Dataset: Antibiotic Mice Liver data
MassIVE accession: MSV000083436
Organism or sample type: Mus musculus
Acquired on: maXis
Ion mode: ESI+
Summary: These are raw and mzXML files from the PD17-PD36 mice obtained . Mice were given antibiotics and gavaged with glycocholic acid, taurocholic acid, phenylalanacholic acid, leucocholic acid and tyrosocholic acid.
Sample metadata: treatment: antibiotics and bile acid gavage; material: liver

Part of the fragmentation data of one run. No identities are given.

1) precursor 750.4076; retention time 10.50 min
│ mass/charge │ RA │
│ 81.060 │ 43 │
│ 86.096 │ 42 │
│ 109.100 │ 45 │
│ 132.104 │ 37 │
│ 184.072 │ 618 │
│ 185.064 │ 59 │
│ 186.075 │ 40 │
│ 204.061 │ 36 │
│ 205.186 │ 39 │
│ 263.161 │ 39 │
│ 380.952 │ 41 │
│ 622.069 │ 38 │
│ 624.023 │ 42 │
│ 695.350 │ 47 │
│ 709.386 │ 999 │
│ 710.315 │ 74 │
│ 710.381 │ 603 │
│ 711.380 │ 546 │
│ 712.375 │ 172 │
│ 748.589 │ 39 │

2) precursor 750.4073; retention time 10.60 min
│ mass/charge │ RA │
│ 184.073 │ 296 │
│ 264.269 │ 35 │
│ 368.076 │ 20 │
│ 709.281 │ 55 │
│ 709.381 │ 999 │
│ 710.389 │ 413 │
│ 711.380 │ 482 │
│ 712.385 │ 122 │

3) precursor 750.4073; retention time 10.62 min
│ mass/charge │ RA │
│ 184.073 │ 154 │
│ 371.049 │ 24 │
│ 709.280 │ 26 │
│ 709.380 │ 999 │
│ 710.384 │ 539 │
│ 711.264 │ 26 │
│ 711.379 │ 549 │
│ 712.382 │ 260 │
│ 713.382 │ 34 │

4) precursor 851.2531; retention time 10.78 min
│ mass/charge │ RA │
│ 167.055 │ 99 │
│ 184.069 │ 80 │
│ 223.061 │ 361 │
│ 224.066 │ 112 │
│ 237.217 │ 65 │
│ 281.047 │ 125 │
│ 285.009 │ 126 │
│ 297.077 │ 58 │
│ 299.065 │ 258 │
│ 300.064 │ 103 │
│ 301.058 │ 93 │
│ 355.070 │ 999 │
│ 356.065 │ 361 │
│ 357.070 │ 155 │
│ 359.027 │ 314 │
│ 360.020 │ 77 │
│ 361.024 │ 98 │
│ 371.100 │ 462 │
│ 372.101 │ 188 │
│ 373.086 │ 108 │
│ 415.029 │ 51 │
│ 429.090 │ 237 │
│ 430.085 │ 74 │
│ 431.080 │ 150 │
│ 445.120 │ 245 │
│ 446.117 │ 104 │
│ 462.219 │ 52 │
│ 472.948 │ 59 │

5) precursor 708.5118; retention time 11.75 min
│ mass/charge │ RA │
│ 312.994 │ 21 │
│ 439.201 │ 69 │
│ 440.202 │ 29 │
│ 495.267 │ 791 │
│ 496.270 │ 244 │
│ 497.274 │ 60 │
│ 551.246 │ 25 │
│ 551.331 │ 979 │
│ 552.334 │ 470 │
│ 553.336 │ 99 │
│ 607.279 │ 45 │
│ 607.328 │ 37 │
│ 607.391 │ 999 │
│ 608.398 │ 406 │
│ 609.402 │ 89 │
│ 663.353 │ 31 │
│ 663.398 │ 80 │
│ 663.453 │ 641 │
│ 664.334 │ 28 │
│ 664.463 │ 291 │
│ 665.461 │ 60 │
│ 708.501 │ 25 │

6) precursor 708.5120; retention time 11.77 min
│ mass/charge │ RA │
│ 439.208 │ 81 │
│ 440.207 │ 23 │
│ 495.266 │ 637 │
│ 496.270 │ 180 │
│ 497.279 │ 45 │
│ 551.329 │ 999 │
│ 552.332 │ 320 │
│ 553.335 │ 64 │
│ 607.391 │ 803 │
│ 608.396 │ 328 │
│ 609.398 │ 95 │
│ 663.454 │ 626 │
│ 664.458 │ 271 │
│ 665.468 │ 57 │

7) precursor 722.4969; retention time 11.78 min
│ mass/charge │ RA │
│ 151.065 │ 42 │
│ 163.997 │ 58 │
│ 184.075 │ 51 │
│ 366.962 │ 59 │
│ 439.205 │ 93 │
│ 440.226 │ 40 │
│ 495.076 │ 49 │
│ 495.264 │ 774 │
│ 496.272 │ 203 │
│ 551.328 │ 849 │
│ 552.339 │ 286 │
│ 553.341 │ 63 │
│ 607.395 │ 875 │
│ 608.322 │ 47 │
│ 608.392 │ 205 │
│ 609.390 │ 72 │
│ 639.506 │ 124 │
│ 640.499 │ 59 │
│ 662.395 │ 49 │
│ 663.364 │ 47 │
│ 663.451 │ 425 │
│ 664.448 │ 214 │
│ 685.442 │ 999 │
│ 686.440 │ 68 │

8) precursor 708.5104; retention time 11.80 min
│ mass/charge │ RA │
│ 439.205 │ 108 │
│ 440.204 │ 28 │
│ 495.266 │ 800 │
│ 496.270 │ 221 │
│ 497.274 │ 27 │
│ 551.328 │ 999 │
│ 552.333 │ 366 │
│ 553.332 │ 58 │
│ 607.391 │ 914 │
│ 608.393 │ 314 │
│ 609.397 │ 85 │
│ 663.454 │ 546 │
│ 664.455 │ 259 │
│ 665.461 │ 39 │

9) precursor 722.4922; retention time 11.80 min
│ mass/charge │ RA │
│ 184.069 │ 75 │
│ 439.203 │ 159 │
│ 495.186 │ 58 │
│ 495.266 │ 744 │
│ 496.259 │ 152 │
│ 497.266 │ 48 │
│ 551.235 │ 48 │
│ 551.331 │ 815 │
│ 552.334 │ 351 │
│ 553.331 │ 101 │
│ 607.394 │ 999 │
│ 608.389 │ 428 │
│ 609.402 │ 169 │
│ 639.495 │ 95 │
│ 663.459 │ 597 │
│ 664.453 │ 220 │
│ 665.411 │ 44 │
│ 665.466 │ 89 │
│ 685.352 │ 64 │
│ 685.431 │ 931 │
│ 686.464 │ 45 │

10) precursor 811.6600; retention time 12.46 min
│ mass/charge │ RA │
│ 104.022 │ 55 │
│ 146.983 │ 54 │
│ 184.037 │ 74 │
│ 184.072 │ 999 │
│ 185.071 │ 186 │
│ 588.515 │ 57 │
│ 642.517 │ 62 │
│ 809.704 │ 63 │

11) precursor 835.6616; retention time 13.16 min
│ mass/charge │ RA │
│ 80.951 │ 64 │
│ 137.131 │ 59 │
│ 146.982 │ 90 │
│ 147.074 │ 51 │
│ 171.117 │ 51 │
│ 184.073 │ 999 │
│ 185.077 │ 226 │
│ 206.021 │ 56 │
│ 207.996 │ 122 │
│ 209.002 │ 65 │
│ 221.045 │ 68 │
│ 264.846 │ 63 │
│ 341.321 │ 53 │
│ 650.599 │ 87 │
│ 651.572 │ 60 │
│ 652.618 │ 81 │
│ 776.604 │ 148 │
│ 777.587 │ 65 │
│ 778.567 │ 61 │
│ 778.611 │ 74 │
│ 832.640 │ 51 │
│ 833.564 │ 73 │
│ 835.653 │ 70 │

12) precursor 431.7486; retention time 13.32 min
│ mass/charge │ RA │
│ 86.096 │ 192 │
│ 125.001 │ 97 │
│ 140.984 │ 195 │
│ 154.997 │ 120 │
│ 159.014 │ 80 │
│ 163.018 │ 143 │
│ 166.066 │ 83 │
│ 172.993 │ 137 │
│ 173.022 │ 86 │
│ 174.990 │ 173 │
│ 176.985 │ 103 │
│ 177.018 │ 102 │
│ 184.072 │ 999 │
│ 185.011 │ 89 │
│ 185.055 │ 82 │
│ 188.003 │ 89 │
│ 189.002 │ 290 │
│ 191.033 │ 135 │
│ 192.005 │ 81 │
│ 194.054 │ 98 │
│ 201.021 │ 173 │
│ 202.997 │ 163 │
│ 205.024 │ 116 │
│ 207.078 │ 119 │
│ 215.021 │ 117 │
│ 225.005 │ 139 │
│ 240.103 │ 86 │
│ 419.254 │ 171 │

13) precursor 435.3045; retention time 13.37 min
│ mass/charge │ RA │
│ 79.055 │ 30 │
│ 104.110 │ 90 │
│ 128.985 │ 38 │
│ 135.122 │ 30 │
│ 136.999 │ 32 │
│ 149.131 │ 30 │
│ 163.020 │ 54 │
│ 171.030 │ 39 │
│ 182.997 │ 38 │
│ 184.074 │ 999 │
│ 185.076 │ 69 │
│ 186.077 │ 43 │
│ 190.999 │ 59 │
│ 193.049 │ 35 │
│ 195.035 │ 35 │
│ 196.926 │ 51 │
│ 256.009 │ 74 │
│ 258.067 │ 31 │
│ 261.082 │ 35 │
│ 264.267 │ 195 │
│ 265.013 │ 32 │
│ 265.276 │ 102 │
│ 270.052 │ 32 │
│ 273.013 │ 35 │
│ 274.988 │ 37 │
│ 283.885 │ 34 │
│ 308.162 │ 32 │
│ 330.823 │ 35 │
